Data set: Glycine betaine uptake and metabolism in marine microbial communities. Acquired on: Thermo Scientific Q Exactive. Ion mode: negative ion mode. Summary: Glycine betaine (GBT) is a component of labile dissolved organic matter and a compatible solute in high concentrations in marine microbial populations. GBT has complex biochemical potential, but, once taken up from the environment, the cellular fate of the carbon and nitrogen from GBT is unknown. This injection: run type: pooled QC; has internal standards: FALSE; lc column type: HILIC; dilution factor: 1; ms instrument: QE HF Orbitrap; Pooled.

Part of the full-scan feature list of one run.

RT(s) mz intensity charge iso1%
647 190.073 1.2e5 - -
647 100.039 1.1e5 - -
648 60.967 8.5e5 - -
648 134.959 3.1e5 - -
648 101.023 1.5e5 - -
648 346.872 1.3e5 - -
650 90.008 3.0e5 - -
650 404.559 1.9e5 - -
650 116.933 1.5e5 - -
650 146.071 1.5e5 - -
650 173.046 1.2e5 - -
651 114.935 2.5e5 - -
653 60.870 7.2e5 - -
653 61.004 2.9e5 - -
653 162.959 1.3e5 - -
654 61.017 8.3e5 - -
654 213.073 1.6e5 - -
655 339.904 3.4e5 - -
655 227.923 2.3e5 - -
655 114.935 1.9e5 - -
656 195.050 1.9e5 - -
658 80.010 2.1e5 - -
658 102.055 1.8e5 - -
658 125.899 1.2e5 - -
658 128.034 9.3e4 - -
659 60.979 2.7e5 - -
661 60.967 9.2e5 - -
661 61.998 2.1e5 - -
661 238.948 1.5e5 - -
661 117.928 1.0e5 - -
662 163.062 8.9e5 - -
662 134.035 7.0e5 - -
662 121.051 6.9e5 - -
662 175.061 6.4e5 - -
662 186.078 6.2e5 - -
662 133.051 6.1e5 - -
662 111.055 5.0e5 - -
662 110.035 4.9e5 - -
662 99.019 4.2e5 - -
662 138.066 4.0e5 - -
662 187.061 2.4e5 - -
662 60.974 1.5e5 - -
662 92.049 1.4e5 - -
662 280.905 1.4e5 - -
662 203.092 1.3e5 - -
663 89.023 1.7e5 - -
664 92.024 9.7e5 - -
664 68.013 8.6e5 - -
664 136.051 8.5e5 - -
664 90.008 8.1e5 - -
664 120.056 7.3e5 - -
664 122.035 6.8e5 - -
664 157.051 6.7e5 - -
664 118.040 6.3e5 - -
664 150.066 4.9e5 - -
664 162.066 4.9e5 - -
664 147.067 4.6e5 - -
664 69.008 3.9e5 - -
664 72.008 2.0e5 - -
664 135.055 1.9e5 - -
664 246.930 1.8e5 - -
664 164.035 1.5e5 - -
664 100.039 1.3e5 - -
664 61.005 2.0e5 - -
665 293.176 1.3e5 - -
666 88.039 2.3e5 - -
666 85.028 1.1e5 - -
667 61.001 9.3e5 - -
668 148.051 8.5e5 - -
668 163.062 7.7e5 - -
668 121.051 7.7e5 - -
668 82.029 6.4e5 - -
668 186.078 6.1e5 - -
668 171.067 5.8e5 - -
668 123.055 5.2e5 - -
668 105.045 5.2e5 - -
668 95.024 4.2e5 - -
668 172.062 1.9e5 - -
668 162.959 1.2e5 - -
669 91.058 4.4e5 - -
669 114.935 2.4e5 - -
669 61.037 1.6e5 - -
669 222.914 1.0e5 - -
670 130.040 6.1e5 - -
670 159.067 5.1e5 - -
671 157.011 1.2e5 - -
674 155.058 7.5e5 - -
674 172.976 1.3e5 - -
674 85.028 1.2e5 - -
674 177.041 1.2e5 - -
674 116.933 1.2e5 - -
674 128.034 8.5e4 - -
675 60.870 8.1e5 - -
676 60.967 8.6e5 - -
677 72.992 1.5e5 - -
678 312.130 2.5e5 - -
678 96.959 2.0e5 - -
679 181.014 2.0e5 - -
679 346.872 1.4e5 - -
681 227.925 2.0e5 - -
